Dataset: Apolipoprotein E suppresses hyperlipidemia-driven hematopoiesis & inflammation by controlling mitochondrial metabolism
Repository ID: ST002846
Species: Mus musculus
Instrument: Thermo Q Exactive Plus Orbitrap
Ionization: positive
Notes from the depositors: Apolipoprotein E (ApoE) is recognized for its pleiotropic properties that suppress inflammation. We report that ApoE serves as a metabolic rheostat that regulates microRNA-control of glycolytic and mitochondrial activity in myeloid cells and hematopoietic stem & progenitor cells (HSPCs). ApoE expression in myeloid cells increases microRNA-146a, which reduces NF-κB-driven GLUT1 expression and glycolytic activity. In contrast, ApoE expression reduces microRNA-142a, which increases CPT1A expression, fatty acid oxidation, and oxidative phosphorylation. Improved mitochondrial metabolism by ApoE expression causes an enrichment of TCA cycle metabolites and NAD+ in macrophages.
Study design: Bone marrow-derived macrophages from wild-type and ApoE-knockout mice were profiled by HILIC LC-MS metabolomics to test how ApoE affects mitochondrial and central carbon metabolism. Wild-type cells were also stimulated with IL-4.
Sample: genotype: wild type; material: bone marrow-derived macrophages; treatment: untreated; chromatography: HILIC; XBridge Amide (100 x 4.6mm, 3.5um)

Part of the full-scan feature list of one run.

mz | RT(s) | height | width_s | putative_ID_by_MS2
275.8660 | 529 | 1.5e6 | 17 |
201.9335 | 531 | 8.0e7 | 15 |
205.9615 | 531 | 1.8e7 | 10 |
303.9382 | 531 | 3.6e6 | 10 |
462.8808 | 531 | 2.2e6 | 12 |
79.9897 | 533 | 5.4e7 | 13 |
299.9104 | 533 | 2.0e7 | 12 |
397.8870 | 533 | 6.8e6 | 12 |
116.0706 | 533 | 4.8e6 | 18 |
191.9822 | 533 | 1.6e6 | 15 |
136.9401 | 534 | 1.9e8 | 12 |
234.9170 | 534 | 7.9e7 | 13 |
332.8937 | 534 | 2.9e7 | 12 |
112.8957 | 534 | 1.3e7 | 18 |
114.8928 | 534 | 4.9e6 | 18 |
495.8643 | 534 | 2.6e6 | 12 |
210.8725 | 534 | 1.5e6 | 15 |
430.8705 | 536 | 5.1e6 | 12 |
316.9198 | 538 | 6.2e6 | 13 |
308.8493 | 538 | 2.6e6 | 13 |
528.8478 | 538 | 2.5e6 | 10 |
414.8967 | 538 | 1.9e6 | 12 |
218.9431 | 541 | 1.1e7 | 20 |
122.0811 | 541 | 6.4e6 | 10 |
256.9822 | 541 | 2.0e6 | 8 |
317.0031 | 541 | 1.9e6 | 8 |
83.0603 | 543 | 9.6e6 | 18 |
104.9919 | 543 | 2.9e6 | 7 |
146.1651 | 543 | 1.9e6 | 8 | spermidine, C7H19N3 [M+H]+
120.9662 | 544 | 1.6e7 | 10 |
300.9460 | 544 | 3.4e6 | 7 |
96.9218 | 544 | 1.7e6 | 7 |
241.0083 | 544 | 1.4e6 | 7 |
301.0292 | 544 | 1.3e6 | 7 |
202.9691 | 546 | 2.0e7 | 7 |
106.0862 | 546 | 1.3e6 | 10 |
222.0048 | 546 | 1.3e6 | 8 |
284.9721 | 548 | 1.8e7 | 8 |
366.9748 | 548 | 7.1e6 | 7 |
285.0553 | 548 | 4.9e6 | 8 |
225.0343 | 548 | 4.7e6 | 8 |
448.9780 | 548 | 4.0e6 | 8 |
530.9810 | 548 | 2.0e6 | 10 |
80.9478 | 549 | 4.3e6 | 16 |
162.9508 | 549 | 3.3e6 | 21 |
82.9448 | 549 | 1.3e6 | 18 |
135.0027 | 551 | 2.2e6 | 20 |
128.0681 | 551 | 1.7e6 | 13 |
64.0159 | 553 | 1.7e8 | 6 |
244.9539 | 553 | 1.2e7 | 24 |
186.9918 | 553 | 7.7e6 | 46 |
165.0134 | 553 | 4.2e6 | 132 |
187.0041 | 553 | 2.8e6 | 130 |
254.9829 | 553 | 1.9e6 | 42 |
186.9953 | 554 | 4.8e8 | 130 |
104.9923 | 554 | 2.8e8 | 49 |
268.9926 | 554 | 9.8e6 | 129 |
326.9567 | 554 | 6.1e6 | 24 |
408.9596 | 554 | 4.7e6 | 23 |
268.9833 | 554 | 4.2e6 | 127 |
269.0136 | 554 | 2.7e6 | 72 |
654.9680 | 554 | 1.9e6 | 18 |
268.9983 | 556 | 5.3e8 | 130 |
351.0011 | 556 | 2.5e8 | 127 |
64.0159 | 556 | 1.9e8 | 11 |
146.0187 | 556 | 8.3e7 | 13 |
105.9955 | 556 | 6.1e6 | 8 |
490.9629 | 556 | 3.7e6 | 23 |
186.9865 | 556 | 3.6e6 | 41 |
572.9655 | 556 | 2.4e6 | 39 |
736.9703 | 556 | 1.4e6 | 24 |
228.0218 | 558 | 1.1e7 | 130 |
186.9837 | 558 | 1.6e6 | 44 |
64.0159 | 564 | 2.1e8 | 11 |
105.9956 | 564 | 5.6e6 | 8 |
146.0188 | 567 | 8.4e7 | 13 |
434.0076 | 567 | 1.9e7 | 127 |
720.0136 | 567 | 7.1e6 | 65 |
517.0123 | 567 | 3.9e6 | 125 |
66.3336 | 567 | 3.2e6 | 28 |
720.5152 | 567 | 2.9e6 | 67 |
761.5159 | 567 | 2.9e6 | 67 |
556.0086 | 567 | 2.4e6 | 47 |
104.9960 | 567 | 1.8e6 | 73 |
597.5113 | 567 | 1.3e6 | 26 |
638.0109 | 569 | 6.0e6 | 67 |
843.5184 | 569 | 2.7e6 | 41 |
268.9867 | 574 | 4.0e6 | 130 |
186.9883 | 574 | 3.8e6 | 34 |
350.9832 | 574 | 1.9e6 | 68 |
64.0159 | 575 | 2.1e8 | 23 |
105.0422 | 575 | 1.2e8 | 39 |
843.0173 | 575 | 2.7e7 | 68 |
802.0161 | 575 | 6.9e6 | 39 |
802.5181 | 575 | 3.2e6 | 65 |
679.5136 | 575 | 2.6e6 | 67 |
884.5207 | 575 | 1.8e6 | 41 |
762.0178 | 579 | 8.4e6 | 68 |
75.4450 | 579 | 2.0e6 | 67 |
84.5565 | 579 | 1.3e6 | 41 |
